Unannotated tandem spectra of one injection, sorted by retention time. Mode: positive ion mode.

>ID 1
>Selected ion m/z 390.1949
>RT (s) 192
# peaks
(70.032,689)
(84.014,391)
(84.050,514)
(86.066,2522)
(103.027,365)
(110.044,933)
(112.060,217)
(120.054,9999)
(121.058,697)
(129.077,769)
(130.040,322)
(132.077,400)
(136.051,536)
(156.055,280)
(159.068,345)
(183.130,399)
(186.071,451)
(195.069,306)
(229.116,206)
(231.097,1055)
(232.101,210)
(233.148,775)
(235.102,224)
(245.172,209)

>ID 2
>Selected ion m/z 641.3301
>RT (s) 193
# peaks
(70.032,1542)
(86.066,771)
(120.054,4721)
(121.057,410)
(129.077,563)
(136.052,470)
(181.077,989)
(183.129,9999)
(184.133,1143)
(189.104,914)
(209.075,855)
(211.127,2441)
(217.117,1376)
(229.139,527)
(245.113,1714)
(286.164,4287)
(287.167,780)
(328.156,762)
(330.208,2442)
(331.210,566)
(356.152,618)
(425.213,1244)
(426.216,377)
(433.238,921)
(434.242,343)
(453.208,846)
(538.300,1202)
(539.303,537)

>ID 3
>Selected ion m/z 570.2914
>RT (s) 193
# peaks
(70.032,2712)
(86.066,648)
(98.031,718)
(120.054,2110)
(126.029,1373)
(129.077,568)
(167.096,682)
(169.112,3816)
(183.092,668)
(183.129,1100)
(195.094,1237)
(197.110,2949)
(211.127,818)
(217.116,3379)
(218.119,464)
(225.106,491)
(229.138,909)
(245.113,2741)
(263.125,9999)
(264.128,1759)
(279.158,1719)
(342.172,748)
(360.183,9110)
(361.186,2467)
(376.215,3359)
(377.217,688)
(473.272,8769)
(474.274,2336)

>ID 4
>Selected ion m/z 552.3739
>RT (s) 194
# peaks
(70.032,2193)
(86.065,2202)
(98.031,820)
(110.044,552)
(116.044,388)
(120.055,1134)
(126.029,1229)
(129.077,945)
(136.051,944)
(155.058,659)
(183.129,7167)
(184.133,917)
(195.093,969)
(211.126,6606)
(212.129,1095)
(217.117,387)
(229.139,1505)
(230.098,771)
(245.171,1205)
(308.186,1620)
(326.197,1661)
(327.201,451)
(342.229,3657)
(343.232,858)
(439.286,9999)
(440.289,3288)
(441.292,505)
(552.375,555)

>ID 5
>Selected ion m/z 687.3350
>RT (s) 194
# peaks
(70.032,1725)
(86.066,2082)
(120.054,3283)
(129.077,2373)
(136.051,1360)
(155.059,1974)
(166.064,1037)
(167.061,988)
(183.129,2281)
(197.111,1221)
(211.127,2060)
(212.085,1784)
(217.065,2082)
(217.116,1919)
(226.103,993)
(229.138,9999)
(230.141,1393)
(244.113,1734)
(244.151,2780)
(245.114,1916)
(263.125,2029)
(326.197,1255)
(360.183,4023)
(428.209,1070)
(440.243,1362)
(473.273,1323)
(488.280,1271)
(685.367,2517)

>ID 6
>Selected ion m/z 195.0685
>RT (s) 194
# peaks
(70.032,331)
(81.014,201)
(83.029,525)
(109.012,428)
(110.044,3098)
(123.017,1615)
(138.042,9999)
(139.044,297)
(154.052,277)
(195.069,2566)

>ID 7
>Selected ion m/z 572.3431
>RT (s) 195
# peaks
(70.032,2785)
(86.066,662)
(98.031,707)
(120.054,1822)
(126.029,1313)
(129.077,495)
(167.096,620)
(169.112,3064)
(183.093,772)
(183.129,1001)
(195.094,1052)
(197.110,2319)
(211.126,982)
(217.116,3069)
(229.138,826)
(245.114,2196)
(263.125,9999)
(264.128,1708)
(279.158,1758)
(342.171,640)
(360.183,7538)
(361.186,1582)
(376.215,2489)
(377.218,742)
(473.271,6274)
(474.274,2085)
(475.277,449)
(572.345,487)

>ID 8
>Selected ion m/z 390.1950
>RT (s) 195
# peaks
(70.032,237)
(84.013,929)
(84.049,319)
(86.066,2033)
(103.025,427)
(110.044,663)
(120.054,9999)
(121.058,962)
(129.077,409)
(130.040,371)
(132.077,654)
(136.052,260)
(156.054,292)
(166.064,727)
(186.072,994)
(187.076,224)
(197.110,756)
(229.116,263)
(231.096,2147)
(232.100,342)
(235.102,204)

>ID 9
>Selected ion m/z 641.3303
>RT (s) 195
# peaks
(70.031,2406)
(86.066,2820)
(110.043,1377)
(120.055,5966)
(129.077,2130)
(136.052,2074)
(155.059,1112)
(159.070,962)
(181.077,892)
(183.129,9999)
(184.132,1235)
(189.104,928)
(197.110,948)
(201.106,953)
(211.126,3278)
(217.116,2427)
(229.139,1848)
(244.114,1052)
(245.113,1870)
(263.125,1185)
(286.163,4550)
(330.208,2132)
(360.183,1407)
(425.212,1118)
(433.237,885)
(439.286,897)
(473.269,1423)
(538.298,1108)

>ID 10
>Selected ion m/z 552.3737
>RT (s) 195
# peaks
(70.031,3557)
(86.066,2776)
(98.030,872)
(110.044,1116)
(120.054,2702)
(126.030,1592)
(129.077,1730)
(136.051,1484)
(155.059,987)
(167.096,713)
(183.129,9374)
(184.132,1183)
(195.094,985)
(197.109,933)
(199.162,835)
(211.127,8178)
(212.129,1080)
(229.139,6049)
(230.141,994)
(231.083,838)
(245.171,1708)
(308.185,1587)
(326.197,4253)
(327.201,965)
(342.229,4206)
(343.233,889)
(439.286,9999)
(440.289,3457)

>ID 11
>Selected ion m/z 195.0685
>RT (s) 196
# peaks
(69.011,263)
(70.032,446)
(83.029,762)
(109.013,379)
(110.044,3017)
(111.028,211)
(123.017,1510)
(136.052,244)
(138.042,9999)
(139.045,476)
(151.077,1053)
(152.081,200)
(154.050,511)
(178.102,520)
(179.109,489)
(195.069,2683)

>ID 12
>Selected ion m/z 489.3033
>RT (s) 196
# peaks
(70.032,2866)
(84.050,322)
(86.066,2347)
(110.044,503)
(120.055,5908)
(121.058,570)
(129.077,795)
(130.040,327)
(132.055,585)
(159.070,823)
(170.039,638)
(183.129,9999)
(184.133,1274)
(201.119,410)
(211.126,4387)
(212.130,731)
(217.117,4126)
(218.120,607)
(229.138,647)
(245.113,3413)
(245.171,1356)
(246.115,620)
(302.138,481)
(342.229,1985)
(343.233,425)
(358.204,492)
(376.214,354)
(489.302,548)

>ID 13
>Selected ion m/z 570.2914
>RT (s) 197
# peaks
(70.032,2593)
(86.066,1828)
(110.044,1200)
(120.054,2829)
(126.029,1177)
(129.077,1478)
(136.051,937)
(155.060,663)
(156.055,654)
(169.112,2658)
(183.093,760)
(183.129,1847)
(195.095,942)
(197.110,2228)
(201.105,945)
(211.126,1282)
(217.118,2588)
(229.139,1839)
(245.113,1870)
(263.125,9999)
(264.129,1744)
(279.157,1256)
(360.184,7157)
(361.187,2085)
(376.216,1857)
(459.218,2189)
(473.271,4497)
(474.277,1084)

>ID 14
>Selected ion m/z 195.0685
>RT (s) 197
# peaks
(69.011,263)
(83.029,688)
(109.013,443)
(110.043,2844)
(123.017,1344)
(136.052,209)
(138.042,9999)
(139.046,560)
(151.076,733)
(152.080,238)
(154.051,379)
(178.103,241)
(179.109,381)
(195.068,2890)

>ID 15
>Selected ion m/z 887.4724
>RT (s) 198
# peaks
(120.054,582)
(136.051,453)
(155.059,812)
(183.130,1207)
(211.127,981)
(217.117,470)
(233.113,1019)
(245.113,585)
(252.120,922)
(261.110,1110)
(268.152,564)
(326.197,601)
(337.214,4394)
(338.217,815)
(365.211,5751)
(366.213,1165)
(408.185,568)
(480.279,5795)
(481.282,1473)
(484.289,428)
(505.241,421)
(512.284,558)
(562.265,433)
(627.349,1055)
(744.409,674)
(772.407,1544)
(773.409,618)
(887.471,9999)

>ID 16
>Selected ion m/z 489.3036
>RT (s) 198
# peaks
(70.032,2668)
(86.066,2646)
(110.044,750)
(116.044,1328)
(120.054,5908)
(121.058,604)
(129.077,879)
(136.052,461)
(159.069,584)
(170.040,493)
(183.130,9999)
(184.132,1280)
(211.126,4172)
(212.130,673)
(217.117,4877)
(218.120,759)
(229.138,743)
(231.097,630)
(245.113,3325)
(245.170,1424)
(246.116,656)
(263.125,425)
(279.158,496)
(342.229,1972)
(343.232,481)
(358.204,497)
(376.215,555)
(489.302,486)

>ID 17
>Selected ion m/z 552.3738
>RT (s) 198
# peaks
(70.032,868)
(86.066,566)
(126.029,251)
(183.130,3593)
(184.133,463)
(211.127,4765)
(212.130,724)
(229.139,9999)
(230.142,1532)
(306.206,384)
(324.218,979)
(325.221,222)
(326.197,477)
(342.229,508)
(421.275,203)
(439.286,379)
(552.374,806)

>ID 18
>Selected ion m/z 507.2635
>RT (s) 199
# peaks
(70.032,6035)
(84.013,1864)
(84.050,3195)
(86.066,5781)
(102.026,1930)
(104.025,2210)
(110.044,4838)
(116.044,9999)
(120.055,9062)
(129.077,7255)
(130.042,2160)
(136.051,6684)
(169.113,3213)
(175.070,3838)
(183.129,2961)
(197.110,2086)
(201.105,7304)
(217.117,4204)
(226.138,5834)
(227.087,3269)
(229.103,3552)
(229.139,2617)
(231.106,2844)
(235.095,2915)
(245.113,2309)
(263.125,2313)
(266.148,1792)
(279.158,2038)

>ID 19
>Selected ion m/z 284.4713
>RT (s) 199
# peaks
(70.032,1120)
(83.029,549)
(93.016,411)
(95.031,412)
(110.044,9999)
(111.046,792)
(112.059,654)
(115.060,606)
(120.054,497)
(138.042,732)
(152.047,818)
(156.054,5131)
(157.058,533)
(162.080,960)
(166.040,492)
(167.040,724)
(169.079,971)
(185.051,1681)
(185.083,697)
(191.110,376)
(207.106,1053)
(211.101,5292)
(212.103,541)
(213.048,437)
(217.091,757)
(228.129,1393)
(235.103,3364)
(253.115,890)

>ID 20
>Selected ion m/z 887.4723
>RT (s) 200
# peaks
(120.054,684)
(155.059,881)
(183.129,1277)
(211.127,898)
(217.117,579)
(229.138,968)
(233.113,913)
(245.113,760)
(252.120,790)
(261.110,1106)
(268.152,562)
(326.198,566)
(337.214,4040)
(338.216,669)
(344.174,635)
(365.210,5297)
(366.214,1066)
(383.221,829)
(408.185,485)
(480.278,6157)
(481.282,1548)
(505.241,476)
(562.263,526)
(627.350,1273)
(744.409,770)
(772.406,1416)
(773.409,641)
(887.471,9999)

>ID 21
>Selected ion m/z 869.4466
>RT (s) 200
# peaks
(70.032,670)
(120.054,428)
(183.130,611)
(199.089,934)
(211.127,1016)
(217.117,3269)
(218.120,460)
(227.087,3059)
(229.102,643)
(229.138,1120)
(244.114,429)
(245.113,883)
(247.114,513)
(324.219,494)
(326.161,719)
(344.173,9999)
(345.176,1833)
(351.194,508)
(379.190,1337)
(471.221,728)
(491.247,410)
(498.268,1129)
(526.264,1077)
(527.266,420)
(552.374,591)
(570.349,443)
(588.302,2578)
(589.306,743)

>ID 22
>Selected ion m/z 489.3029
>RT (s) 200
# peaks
(70.032,4536)
(84.050,1180)
(86.066,6000)
(104.024,892)
(110.044,2130)
(116.044,4357)
(120.055,9999)
(121.058,1174)
(129.077,2690)
(130.040,782)
(136.051,1474)
(155.059,796)
(156.055,977)
(159.070,859)
(183.129,8168)
(197.110,1070)
(211.127,4021)
(217.116,5087)
(218.119,1042)
(229.138,2744)
(231.097,1749)
(245.113,3430)
(245.170,1149)
(246.115,716)
(263.124,1038)
(279.158,1216)
(342.229,1115)
(376.212,996)

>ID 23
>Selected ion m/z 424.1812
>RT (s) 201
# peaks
(70.032,808)
(84.013,395)
(84.049,769)
(86.065,966)
(103.025,473)
(110.044,1894)
(120.054,9999)
(121.058,1067)
(127.061,350)
(129.077,1199)
(130.040,347)
(136.051,417)
(149.036,275)
(156.054,1197)
(159.070,435)
(166.065,1137)
(167.068,369)
(170.039,338)
(183.128,622)
(186.071,914)
(207.105,292)
(211.100,386)
(211.129,449)
(217.114,274)
(228.128,381)
(231.098,1356)
(235.103,680)
(338.151,289)

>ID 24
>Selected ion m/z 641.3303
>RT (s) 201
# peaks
(70.032,1088)
(86.065,413)
(110.043,249)
(120.054,620)
(129.077,381)
(136.051,266)
(155.059,248)
(173.108,730)
(183.129,2217)
(184.132,216)
(201.105,733)
(211.127,1306)
(217.116,724)
(229.138,9999)
(230.141,1175)
(244.113,218)
(245.113,253)
(263.125,244)
(266.100,1443)
(298.165,1399)
(299.168,222)
(385.180,771)
(386.183,249)
(411.253,207)
(413.176,263)
(439.286,539)
(638.320,206)

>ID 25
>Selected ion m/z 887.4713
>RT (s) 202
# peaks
(70.032,940)
(120.055,944)
(155.059,1211)
(183.130,1957)
(211.127,1615)
(217.117,1411)
(229.138,5136)
(233.113,1095)
(244.114,834)
(245.113,1549)
(252.121,811)
(261.110,1460)
(263.125,933)
(286.164,939)
(337.214,4680)
(338.217,839)
(360.183,1445)
(365.211,6035)
(366.213,1158)
(383.222,6474)
(384.223,1041)
(480.279,6005)
(481.281,1788)
(627.350,3232)
(628.352,1003)
(744.410,917)
(772.406,1448)
(887.470,9999)

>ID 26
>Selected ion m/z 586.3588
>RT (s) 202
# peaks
(70.032,2162)
(86.066,1638)
(120.054,4152)
(129.077,706)
(181.077,788)
(183.129,9999)
(184.132,1047)
(199.162,511)
(209.074,593)
(211.127,6630)
(212.129,931)
(217.116,5327)
(218.119,960)
(229.138,8100)
(230.141,1011)
(231.154,609)
(245.113,6132)
(245.171,1174)
(246.116,999)
(324.218,813)
(342.172,556)
(342.229,3410)
(343.232,874)
(358.204,2019)
(376.215,1065)
(441.301,461)
(471.292,697)
(473.269,638)

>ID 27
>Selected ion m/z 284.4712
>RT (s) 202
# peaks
(70.032,1053)
(83.029,525)
(84.049,440)
(95.030,448)
(110.043,9999)
(111.046,376)
(112.061,823)
(115.059,762)
(120.055,402)
(130.042,338)
(138.042,406)
(152.048,608)
(156.055,5078)
(157.058,458)
(162.082,695)
(166.040,682)
(169.078,989)
(185.050,465)
(185.084,911)
(207.106,1376)
(211.101,5068)
(212.105,601)
(217.092,776)
(228.129,2107)
(231.110,447)
(235.103,2600)
(236.106,435)
(253.115,762)

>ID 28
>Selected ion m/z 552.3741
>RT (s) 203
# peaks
(70.032,1514)
(86.066,886)
(120.054,224)
(126.029,288)
(183.129,4616)
(184.133,620)
(211.127,4899)
(212.130,726)
(229.139,9999)
(230.142,1398)
(306.207,428)
(324.217,776)
(342.229,374)
(439.286,272)
(552.374,533)

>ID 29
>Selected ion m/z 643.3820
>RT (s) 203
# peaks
(70.032,1039)
(86.065,496)
(120.054,1020)
(127.061,2802)
(155.059,5654)
(156.062,489)
(183.129,9999)
(184.133,1160)
(211.127,7343)
(212.130,1014)
(217.117,1155)
(229.138,1174)
(245.113,973)
(245.171,1704)
(274.142,723)
(284.127,2342)
(285.130,430)
(302.139,1366)
(342.229,8774)
(343.232,1946)
(370.205,405)
(371.201,956)
(399.196,1407)
(400.198,392)
(484.288,879)
(489.303,669)
(512.284,746)
(643.381,837)

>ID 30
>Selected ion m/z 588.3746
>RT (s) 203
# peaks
(70.032,1784)
(86.066,2385)
(120.054,2959)
(129.077,568)
(183.129,9999)
(184.132,1196)
(199.162,842)
(211.126,7441)
(212.129,974)
(217.117,6796)
(218.120,1126)
(227.159,679)
(229.138,1125)
(231.154,1390)
(245.113,8442)
(245.171,853)
(246.116,1550)
(324.219,1399)
(342.229,2871)
(343.232,551)
(358.203,3552)
(359.205,843)
(441.300,897)
(443.296,850)
(471.292,1237)
(472.294,516)
(473.271,489)
(588.374,1128)

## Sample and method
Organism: Paenibacillus
Acquired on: impact HD
Study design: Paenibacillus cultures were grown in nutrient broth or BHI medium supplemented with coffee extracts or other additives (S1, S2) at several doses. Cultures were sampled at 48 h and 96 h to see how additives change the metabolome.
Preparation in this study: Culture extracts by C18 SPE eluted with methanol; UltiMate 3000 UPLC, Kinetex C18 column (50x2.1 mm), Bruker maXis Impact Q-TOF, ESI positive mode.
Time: 48 h
Material: bacterial culture extract
Medium: Nutrient Broth
Data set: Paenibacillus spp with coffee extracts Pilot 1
